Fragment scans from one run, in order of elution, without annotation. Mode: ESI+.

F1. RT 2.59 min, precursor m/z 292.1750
85.0653 111
95.0843 103
99.0810 123
104.0697 226
105.0722 131
111.0440 107
113.0804 111
130.0927 91
132.0642 206
133.0462 262
134.0726 119
135.0753 123
144.0733 103
145.0438 95
161.0819 103
162.0235 123
162.0894 115
165.0592 111
165.0899 155
167.0377 115
171.1042 147
173.1514 91
183.1016 107
189.1054 111
203.0689 119
231.1355 155
239.1422 163
250.1117 115
251.1163 198
256.1502 95
259.1843 103
274.1650 170
275.2248 115
277.1277 123
287.0648 107
292.1761 999

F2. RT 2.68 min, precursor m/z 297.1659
84.0836 227
103.0670 188
114.1119 149
123.0581 182
123.0824 175
127.1116 169
130.1130 123
141.0754 227
173.1330 149
192.1049 143
193.1165 156
207.0842 195
209.1181 110
211.0781 169
223.0877 162
233.0711 117
236.1213 117
249.0576 143
253.0999 175
253.1628 136
255.1411 182
259.1842 175
261.0664 383
262.1744 156
264.0092 117
276.0479 123
279.0538 130
280.1460 175
280.1960 143
281.0901 234
281.1168 110
281.1502 162
294.2761 227
295.1360 156
295.1684 272
297.1651 999

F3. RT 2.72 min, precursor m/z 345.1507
114.0738 252
130.0542 252
143.1095 261
151.0645 295
154.0753 243
158.1009 261
161.1164 348
165.1336 252
168.1001 261
169.1189 252
183.0507 261
183.0923 261
186.1786 261
188.1275 313
196.0420 287
205.0777 278
207.0674 269
211.0772 860
212.0768 252
212.1243 261
213.1603 443
214.0719 547
218.1080 261
223.0747 356
225.0872 287
236.0852 513
237.0775 295
245.1045 287
249.1015 365
274.0634 261
275.8301 269
292.1124 287
309.1179 521
310.1270 382
311.1877 261
345.1554 999

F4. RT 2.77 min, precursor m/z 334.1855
85.0286 50
113.0596 364
114.0610 47
116.0711 48
117.0903 47
137.1128 45
139.0480 60
140.0667 44
143.0069 67
145.0455 40
145.0839 37
148.1099 35
155.0283 43
156.1387 35
167.0712 48
176.0487 41
177.1231 45
181.0996 38
188.0390 51
191.0411 48
194.1253 45
211.0696 37
219.1452 57
220.1517 53
221.0953 38
231.0780 54
245.0294 38
254.1117 47
258.1274 38
292.1008 38
301.0898 37
301.1761 48
314.0888 41
319.1917 44
327.0923 38
334.1863 999

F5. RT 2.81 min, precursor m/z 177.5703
85.0673 146
91.0579 110
97.0305 131
111.0804 999
124.0064 188
124.0502 272
125.0236 110
125.0481 125
133.0466 199
143.0215 146
148.9695 99
152.0650 235
157.0312 120
157.0562 183
162.0898 131
166.0679 241
175.0649 209

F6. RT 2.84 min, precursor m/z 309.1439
86.0639 253
103.0733 219
110.0517 185
111.0799 185
139.0508 233
153.1005 198
167.1152 267
175.1385 212
180.1364 198
181.0623 178
191.1047 171
193.1806 253
201.1328 219
219.1721 205
225.0784 267
225.0994 219
229.7393 185
233.1568 185
238.0967 260
241.1455 212
245.2106 226
246.1502 192
247.1510 198
251.1273 198
257.0923 212
263.1611 185
265.1565 198
279.1243 192
281.1476 274
291.1366 192
291.1645 267
292.1183 198
299.1617 171
305.0842 171
307.1527 356
309.1415 999

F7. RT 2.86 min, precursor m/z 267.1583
95.0494 295
99.0018 331
99.0440 266
105.0335 187
127.0852 223
135.0823 187
143.0712 187
159.0813 208
161.0946 208
161.1433 244
169.0462 187
173.0388 295
185.1175 244
188.0745 273
191.1065 331
191.1375 273
192.0444 288
195.1033 208
198.0714 194
203.1428 237
204.0777 244
207.0471 288
207.1401 345
209.1039 230
211.0667 208
217.0718 237
221.1013 194
231.1447 280
249.1118 999
249.1521 288
250.1136 374
251.1329 223
255.0555 230
257.0344 259
259.0562 208
267.1551 618

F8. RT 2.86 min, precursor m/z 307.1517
99.0447 190
100.0448 233
111.0335 215
115.1205 241
116.0175 215
121.0364 215
137.1128 319
139.0527 319
152.0426 207
153.0954 267
158.9985 233
165.0209 293
172.0553 207
172.1049 198
180.0559 207
181.0531 422
189.0726 224
193.1360 233
196.9798 224
203.1087 284
211.0291 301
214.1091 207
217.1129 215
219.0185 267
220.1369 241
234.1915 207
260.1549 207
283.1140 353
286.0704 250
287.0784 319
289.1675 198
290.0418 250
291.1418 353
300.1126 198
305.0977 198
307.1515 999

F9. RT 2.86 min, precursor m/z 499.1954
123.0480 192
127.0399 172
137.0556 156
140.9851 141
147.0744 151
156.0765 156
172.1023 146
181.0497 999
182.0564 172
194.0920 161
199.0620 177
200.1086 151
207.0661 156
219.0716 146
239.0886 454
241.0988 156
246.1748 161
250.0803 202
279.0607 136
281.2139 136
283.1528 565
289.1133 136
300.1816 166
303.0661 136
304.2078 212
318.1749 187
319.1028 141
334.2080 151
343.1030 379
380.2864 141
382.1528 141
414.1547 146
430.2891 141
465.0960 156
497.2579 141
499.1906 293

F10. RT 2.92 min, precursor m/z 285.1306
99.0830 61
110.0661 91
114.0630 73
123.0780 76
137.0730 101
139.1231 43
141.0417 78
161.0995 58
171.0847 89
181.0527 66
182.1058 73
191.1814 48
205.1200 63
207.0985 76
211.0984 124
221.1573 43
241.1820 68
242.1665 56
244.1789 83
249.1151 71
251.1172 81
251.1646 51
253.1822 48
259.1169 53
261.0052 48
265.1526 89
266.1036 73
266.1341 94
266.1686 48
267.0596 81
267.1279 38
267.1605 38
269.1203 58
269.1432 76
278.1862 89
285.1303 999

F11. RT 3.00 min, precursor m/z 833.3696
123.1157 95
181.0478 131
191.1440 82
267.0742 97
285.1284 84
302.0823 95
307.1204 87
308.1944 84
309.1441 999
309.2477 92
310.1420 331
319.1277 103
322.1302 82
323.1210 84
324.1192 82
327.0924 79
345.1453 84
369.9803 82
374.2059 76
384.1837 118
468.2409 82
481.7300 97
488.2207 79
557.7062 89
567.2535 79
569.2483 97
572.2395 118
573.2292 82
574.1832 89
575.1688 116
604.3611 82
700.8651 92
706.3165 89
726.9905 108
786.2608 87
818.9139 103

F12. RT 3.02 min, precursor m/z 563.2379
104.0723 159
123.0430 184
153.0903 159
154.1270 174
201.1352 209
204.1031 209
209.1268 149
227.0592 452
235.0210 189
239.1421 179
241.0759 204
243.1345 154
245.0666 149
245.1415 184
251.0921 169
263.1040 164
285.1010 159
285.1329 273
288.1083 149
295.1035 184
299.1438 268
301.0957 328
305.1396 149
319.1066 696
319.1791 179
319.2413 189
325.0960 184
332.6659 174
338.1330 149
377.1895 159
390.1789 159
503.5238 219
545.3822 149
547.2441 164
547.5889 159
563.2402 999

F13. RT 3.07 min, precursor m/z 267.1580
84.9588 133
93.0966 125
130.0519 102
131.0872 114
133.0899 121
137.0615 110
139.1091 110
141.0938 110
149.0907 94
155.1102 106
156.0765 94
164.0705 106
173.0362 145
173.0545 90
173.0938 114
174.0627 231
179.1405 129
191.1044 94
197.0580 106
197.1251 102
203.0576 106
203.1512 98
204.1374 90
205.0860 102
206.0899 86
209.1154 262
210.1275 94
213.0474 102
221.0686 98
221.1516 102
225.1498 133
248.1629 110
249.1446 121
249.1709 106
250.1653 86
267.1557 999

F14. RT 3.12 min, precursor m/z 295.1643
83.0514 464
93.0678 625
95.0804 678
99.0414 535
113.0698 589
122.0815 625
139.0316 446
139.0480 517
154.1295 517
163.0518 464
163.1128 392
167.1072 392
179.0525 375
185.0822 678
186.1621 428
191.1539 446
206.0682 642
207.1359 571
208.0541 678
210.1072 607
211.0937 714
223.0926 642
233.8593 517
238.1792 428
248.1942 464
249.1489 375
253.1444 428
259.0914 482
261.1985 464
273.1144 392
277.1827 999
278.1736 464
279.1238 428
279.1737 571
285.0876 535
293.1534 642

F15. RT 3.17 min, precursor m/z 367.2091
101.0212 152
103.0429 119
119.0878 133
137.0638 133
141.0939 209
143.0712 166
159.0713 190
161.0617 162
183.1044 124
195.1005 181
198.0994 138
218.1353 162
219.1129 133
221.1901 128
225.0423 147
230.0771 176
230.1315 128
233.1199 185
251.0039 157
265.0718 138
265.1983 185
291.1551 143
305.1847 124
309.1636 157
327.2617 143
328.0872 143
330.2081 124
331.2004 171
332.1651 147
332.2087 190
333.1918 133
348.1614 152
363.9034 233
365.1440 147
365.2009 547
367.2097 999

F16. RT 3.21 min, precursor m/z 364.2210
99.0434 391
102.0909 486
107.0534 351
121.0670 364
123.1222 364
167.0480 756
169.0850 432
174.0830 338
180.1120 405
181.0888 405
183.1097 554
184.0784 364
184.1324 364
202.1039 338
217.0805 446
221.1189 580
222.0883 351
228.1208 378
230.1435 419
243.1811 364
248.1340 999
249.0949 391
249.1552 391
251.0984 500
257.2099 446
263.1428 391
273.1111 405
301.0827 432
313.1071 364
319.1311 391
324.2387 472
327.2219 446
329.1520 391
332.7532 378
346.1633 472
361.0672 351

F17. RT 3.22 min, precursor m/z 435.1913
107.0490 146
112.9914 22
122.0660 23
133.0655 140
134.0680 45
137.0567 23
139.0507 159
140.0515 31
163.0662 24
163.1025 26
177.0965 29
191.1059 35
205.1004 23
206.1424 39
213.1141 31
225.1138 22
225.1397 24
237.1476 32
239.0867 50
243.1282 22
247.0700 24
262.2422 24
267.0694 32
281.1569 27
283.1540 27
305.1983 30
329.1591 22
331.1783 23
332.1685 50
357.1949 31
369.1454 22
376.1806 30
390.1828 25
398.2131 34
433.2175 23
435.1916 999

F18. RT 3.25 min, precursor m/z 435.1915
86.1030 103
105.0333 106
105.0945 94
107.0485 185
124.0798 103
139.0290 115
139.0512 291
140.0517 112
145.0645 79
167.0750 106
175.0458 115
181.0513 185
185.0765 79
205.0400 94
210.1012 79
211.0693 106
225.1016 85
233.0763 251
235.0953 112
239.0864 88
251.0950 82
284.1566 85
295.0875 79
303.1662 106
307.1494 97
324.1594 148
327.1385 85
375.1652 88
390.2296 100
397.2238 88
417.1431 121
417.1789 115
417.2199 100
418.1068 79
433.2168 157
435.1913 999

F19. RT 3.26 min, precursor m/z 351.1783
102.0927 242
107.0471 233
113.0612 407
147.9643 281
149.0982 281
159.1464 291
185.0820 310
197.0773 242
218.1231 271
231.1503 213
233.0800 310
239.0834 213
241.1076 242
243.1218 291
245.1880 242
254.1590 213
255.0646 262
259.1295 223
267.0431 223
278.1793 281
279.1733 291
282.1192 407
291.1549 252
315.1920 213
316.2095 223
317.1841 262
318.6932 330
323.1026 504
333.1801 369
333.2336 213
335.1930 330
335.2313 223
341.1789 252
349.1594 281
349.1951 534
351.1772 999

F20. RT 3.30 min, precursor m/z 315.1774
107.0492 220
109.1009 117
125.0566 135
129.0657 113
131.0471 128
133.0675 312
141.0843 131
143.0687 131
149.1052 113
151.0422 120
165.0576 110
167.0660 120
175.1144 103
177.0885 191
181.0512 198
196.0783 113
197.0607 106
199.0747 149
204.0889 103
211.0739 404
223.0787 110
225.0892 142
232.0773 138
237.0464 262
237.0875 259
243.1935 113
253.1252 106
265.1754 99
279.1378 932
286.0601 110
296.1032 113
296.1889 106
297.1118 110
297.1490 181
298.1529 156
315.1785 999

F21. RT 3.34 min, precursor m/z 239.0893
91.0613 102
95.0686 81
111.0774 84
115.0775 91
127.0239 84
147.1201 109
151.0665 77
179.1002 32
184.0755 106
193.0804 109
196.0944 106
197.1528 106
202.1332 109
203.0771 144
205.1712 113
210.1098 88
216.0252 106
217.0802 67
221.1245 113
221.1956 102
223.1310 77
239.0886 999

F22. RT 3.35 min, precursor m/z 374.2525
99.0789 87
107.0883 106
111.0795 87
113.0506 100
134.0425 93
135.1191 216
144.1030 106
147.1080 84
149.1315 106
156.0787 93
162.1120 90
171.1377 193
191.1013 119
193.1219 113
203.0828 113
205.1256 87
215.0786 87
223.0982 87
231.1302 97
233.0982 90
239.0987 97
242.0424 116
246.1931 90
257.1457 97
270.1040 93
281.2568 110
282.0656 87
297.1668 119
327.2575 93
328.2093 87
328.2634 93
341.1109 122
343.2087 87
359.1771 93
372.2393 90
374.2520 999

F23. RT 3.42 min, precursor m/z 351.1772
103.0733 336
135.0732 263
139.0517 263
141.0941 282
162.0390 309
163.0750 309
165.1260 273
166.0948 318
167.0663 300
167.1101 273
172.0738 254
175.0832 273
179.0555 282
179.1115 391
182.0471 254
210.1076 236
214.1654 236
227.1627 291
235.0934 999
236.1586 263
251.0926 318
251.1210 263
252.1762 363
254.1090 300
256.1320 400
263.1595 254
271.1208 245
273.0952 254
277.1026 618
293.1479 245
295.2204 273
305.1380 263
307.1190 245
312.6932 282
349.1596 708
349.1952 309

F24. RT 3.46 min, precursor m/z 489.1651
89.0525 86
109.0696 108
122.0748 80
137.0567 86
166.0918 105
178.0811 100
181.0485 89
188.1262 80
189.1276 83
195.0614 80
210.0753 86
222.0853 77
223.0746 77
226.1608 108
230.1456 108
246.1662 97
251.0827 208
252.0667 89
273.0657 158
276.2034 91
289.1909 80
291.0882 89
325.1482 86
326.1995 86
326.7536 133
327.1893 91
339.0857 97
361.1155 285
362.1084 91
391.8918 94
397.2440 102
436.3161 97
471.2423 89
479.6948 80
486.3024 91
489.1657 999

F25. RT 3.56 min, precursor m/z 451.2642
95.0870 126
109.1013 141
145.0997 122
164.0450 130
171.0639 153
197.0775 103
203.0972 153
209.0980 122
213.1607 107
221.1070 107
221.1544 118
225.0839 118
229.1355 107
231.1627 122
233.0871 175
249.1488 103
263.0717 126
263.1266 126
265.0958 153
285.1010 114
288.1894 103
297.0979 107
299.1231 114
315.1907 107
335.1806 122
347.1384 126
396.2128 107
399.2033 111
401.1857 133
416.2541 130
417.2669 107
433.2381 126
448.2513 229
449.2139 137
449.2514 336
451.2624 999

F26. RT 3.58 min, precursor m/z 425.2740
85.0636 190
87.0420 156
103.0763 999
117.0932 169
121.0890 145
129.0914 408
130.0923 107
143.1308 118
147.1024 467
149.0907 107
161.1224 159
174.1208 142
177.1216 228
191.0852 104
191.1284 145
205.0518 107
213.7893 104
229.1055 111
231.1098 104
233.1199 114
235.2563 114
237.1447 114
261.1689 111
311.6618 128
312.0944 118
333.1567 107
340.2274 118
341.1464 176
361.6844 118
364.2378 104
389.2246 107
391.2420 135
409.2452 111
423.2108 235
423.2261 118
423.2717 214

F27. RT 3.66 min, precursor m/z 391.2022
89.0581 448
95.0823 410
104.0702 320
107.0883 371
111.0712 448
116.0731 333
123.0382 397
126.1077 500
159.0786 371
171.1003 448
176.1252 333
187.0733 320
203.0824 371
203.1037 423
204.1372 346
208.1344 397
227.1258 666
231.0566 448
246.1446 384
258.1327 371
261.0566 384
261.1146 359
278.0965 346
300.0951 333
314.1520 359
339.1590 346
344.1947 333
354.2014 423
359.1509 384
359.1924 410
370.0987 410
374.1959 436
378.1491 371
384.2302 397
389.2038 999
389.2473 371

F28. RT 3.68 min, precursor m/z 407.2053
107.0863 137
111.0523 118
143.1044 114
163.1101 106
167.0630 110
171.1159 165
173.1172 149
175.1012 110
176.0379 114
183.1041 106
185.0766 153
190.0622 125
193.0500 141
201.1266 106
225.1107 110
227.1140 141
227.1335 118
229.1112 118
233.1118 184
242.1200 121
245.1361 325
250.1461 145
251.1230 376
252.1312 141
262.1259 129
265.1432 137
272.1146 141
293.1221 137
293.1343 196
361.1870 121
387.2426 114
391.2479 118
394.1974 110
405.1969 255
405.2437 905
407.2051 999

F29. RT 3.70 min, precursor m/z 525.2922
94.9387 573
95.0493 458
109.0593 458
121.1065 688
131.1009 442
163.0747 753
173.0754 442
179.0738 508
179.1032 475
181.0487 475
181.0862 672
183.0262 541
184.0514 999
191.0731 606
209.1154 491
215.1396 573
217.1041 458
231.1164 524
239.0006 475
240.1534 508
247.1412 491
261.1599 541
264.1615 458
275.1470 557
327.1320 737
328.7296 475
351.0567 557
351.1761 491
369.2452 524
429.6902 475
451.2320 524
491.2438 803
500.6726 475
523.2617 917
523.3032 901
523.4604 458

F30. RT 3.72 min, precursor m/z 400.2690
95.0859 87
97.0636 90
103.0368 94
107.0514 125
121.0386 90
137.0732 87
158.1609 83
168.0793 90
181.0783 97
185.0824 104
185.1366 83
193.1223 90
193.1638 114
197.0806 90
205.0691 90
207.1332 104
213.0534 90
218.1295 101
229.1328 118
235.1648 111
239.0901 94
249.1523 87
267.1219 90
267.2000 101
278.2132 87
307.1964 121
323.1857 108
341.1945 94
365.2421 142
367.1929 108
367.2506 87
380.2401 128
383.2439 97
398.2177 104
398.2773 90
400.2703 999

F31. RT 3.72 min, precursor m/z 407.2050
110.0746 264
123.0826 248
130.8890 281
163.0723 190
171.1006 248
183.1018 198
185.1257 264
193.1196 198
197.1337 239
209.0407 248
217.0866 363
229.1479 264
233.1206 256
243.1193 256
262.1458 289
269.1437 223
273.1970 215
306.1563 223
309.2058 223
315.1947 223
318.1077 248
319.1848 206
325.2009 215
327.1358 223
327.1682 223
331.1330 231
332.1871 206
369.2876 256
371.2112 248
372.1711 231
377.2519 215
387.1435 206
405.1828 198
405.2277 215
405.3069 206
407.2086 999

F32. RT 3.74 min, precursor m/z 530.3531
85.1002 80
95.0494 100
99.0454 97
103.0758 233
103.0995 91
105.0335 83
125.0567 94
139.0363 74
173.1203 202
180.0773 77
186.1078 85
216.0988 77
247.1507 80
257.1238 77
262.1682 97
273.1441 94
279.1805 85
293.2080 111
315.0389 83
347.1349 80
354.0669 88
377.2260 88
389.1964 88
412.2521 91
416.2446 80
417.1796 85
421.1181 80
475.2350 80
510.2812 102
510.3531 77
513.3240 100
514.3276 85
515.3079 102
522.6407 111
528.2510 91
530.3544 999

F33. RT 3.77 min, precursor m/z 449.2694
101.0813 571
111.0419 485
111.0818 471
121.0670 528
122.0661 457
123.0803 443
125.0959 614
143.1022 443
167.0687 828
169.0851 457
186.0888 457
201.0873 471
203.0661 528
209.1212 585
221.0598 471
227.1284 757
227.1594 457
231.1235 485
239.0992 514
245.1388 999
246.1217 485
252.1600 514
262.1714 457
290.2047 457
335.1898 471
383.1656 443
407.1731 471
413.2212 571
430.2125 657
430.2547 557
431.2304 514
432.2321 628
433.1773 471
433.2408 471
440.1352 457
447.2065 557

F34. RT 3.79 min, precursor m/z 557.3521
89.0610 351
103.0735 999
129.0658 278
129.0920 416
133.0945 324
133.1175 407
147.0993 472
155.1102 287
161.0213 268
172.1258 324
173.1138 462
173.1411 287
178.1185 305
185.1663 361
193.1084 324
203.0378 314
209.1673 305
220.1311 305
222.0766 268
229.0724 287
237.1662 305
244.1605 305
251.0544 314
255.1351 268
259.1011 305
292.1213 278
331.1026 314
333.1241 296
341.2200 305
343.1873 342
351.2023 278
359.1552 305
371.1113 268
544.1974 305
555.2822 296
557.3491 287

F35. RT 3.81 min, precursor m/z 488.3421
87.0813 142
89.0607 175
100.0647 91
102.0909 103
104.0621 116
104.0764 103
131.1045 103
142.0558 110
167.1355 94
173.0650 136
175.0987 107
175.1338 178
182.1167 91
192.1492 94
195.0782 100
196.0445 129
235.1493 103
236.1398 94
245.1384 91
257.0662 91
285.1425 103
286.1276 116
289.1166 107
312.1330 94
361.1959 149
367.2541 100
441.2304 116
445.1503 103
460.2255 100
463.7869 97
471.2318 94
479.2503 120
486.2631 223
486.3083 171
486.7827 94
488.3401 999

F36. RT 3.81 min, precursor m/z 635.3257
107.0802 81
142.0938 76
173.0833 89
204.0425 72
227.0783 104
235.0089 64
243.1283 89
253.1064 84
258.1018 69
282.1263 69
315.0353 84
315.1767 72
333.1239 76
337.1063 111
345.1119 67
371.1111 69
371.1686 72
405.1662 67
410.1521 69
421.2365 74
422.2057 96
425.1900 99
451.2256 79
458.2010 67
461.2686 72
499.2165 67
547.1823 69
583.3625 89
584.3586 76
589.6709 76
594.3468 79
618.3474 109
629.8820 69
633.3646 74
633.5159 76
635.3260 999

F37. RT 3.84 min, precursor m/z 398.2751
103.0751 243
104.0778 39
107.0843 47
117.0946 49
121.0560 39
123.0515 49
137.0626 40
147.1009 162
157.0831 42
162.0209 49
165.1228 47
178.0598 43
189.1173 49
191.1016 39
191.1291 140
207.1588 39
209.1499 40
211.1563 49
215.0723 47
233.0772 47
237.2427 42
239.0528 39
242.1387 43
279.1936 65
287.1727 42
297.1665 39
315.1978 43
326.1744 70
341.2189 58
350.2473 46
365.2048 45
371.1455 59
383.1264 42
383.1598 40
391.6791 42
398.2736 999

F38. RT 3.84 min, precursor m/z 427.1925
85.0414 150
121.0998 122
145.1030 125
149.0857 111
151.0349 136
156.0764 115
161.0338 100
168.1075 111
177.0508 97
187.1434 122
189.0890 118
193.1221 115
196.0751 115
197.0892 100
211.1071 107
213.1258 154
220.0718 100
223.1134 97
243.1438 97
257.1140 97
260.1180 125
260.1566 111
277.0680 125
291.1925 100
297.1116 118
306.0897 97
313.1117 97
329.1736 111
331.0697 97
355.0941 122
409.1805 111
410.1858 143
416.2036 111
425.2185 186
425.2494 107
427.1937 999

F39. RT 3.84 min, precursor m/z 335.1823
104.0716 96
107.0622 117
107.0822 78
113.0571 82
121.1020 96
157.0856 78
162.0944 114
167.0866 167
168.0559 117
173.0938 132
176.0688 110
176.1305 89
181.0807 96
183.0908 89
184.0703 96
187.1115 149
200.1197 110
219.0154 100
219.1363 100
220.1309 92
221.0715 75
223.1758 117
235.1156 107
235.1798 78
242.0922 75
246.0653 107
252.1535 92
253.1791 78
291.1178 100
299.1128 92
299.1989 78
317.2341 78
318.1570 92
319.0972 89
333.1056 92
335.1839 999

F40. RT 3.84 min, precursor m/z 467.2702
111.0754 157
121.0422 252
139.0497 352
139.1208 152
155.0159 124
156.0814 138
165.0889 166
167.0557 138
182.0951 147
189.1118 133
197.1502 166
238.0470 152
245.1758 152
251.1236 228
251.1552 147
252.1219 147
253.1348 181
263.1363 138
267.1541 128
269.1890 138
271.0219 133
271.0612 152
275.1500 152
281.1448 185
291.1280 162
293.2215 181
315.1200 133
345.1562 128
347.0976 133
364.1387 152
405.2181 176
415.2495 133
449.2659 214
451.2381 128
465.2544 200
467.2727 999

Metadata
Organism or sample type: Homo sapiens
MS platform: maXis
Study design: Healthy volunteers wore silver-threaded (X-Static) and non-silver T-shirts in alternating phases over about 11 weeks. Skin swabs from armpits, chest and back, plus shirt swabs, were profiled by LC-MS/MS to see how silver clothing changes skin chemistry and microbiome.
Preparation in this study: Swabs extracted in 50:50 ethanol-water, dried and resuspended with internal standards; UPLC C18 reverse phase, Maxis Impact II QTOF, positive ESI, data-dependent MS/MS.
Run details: material: skin swab, armpit; method: reverse phase C18, positive ESI, Maxis Impact II; time: Week 8; clinical group: healthy
Data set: Lululemon clothes study
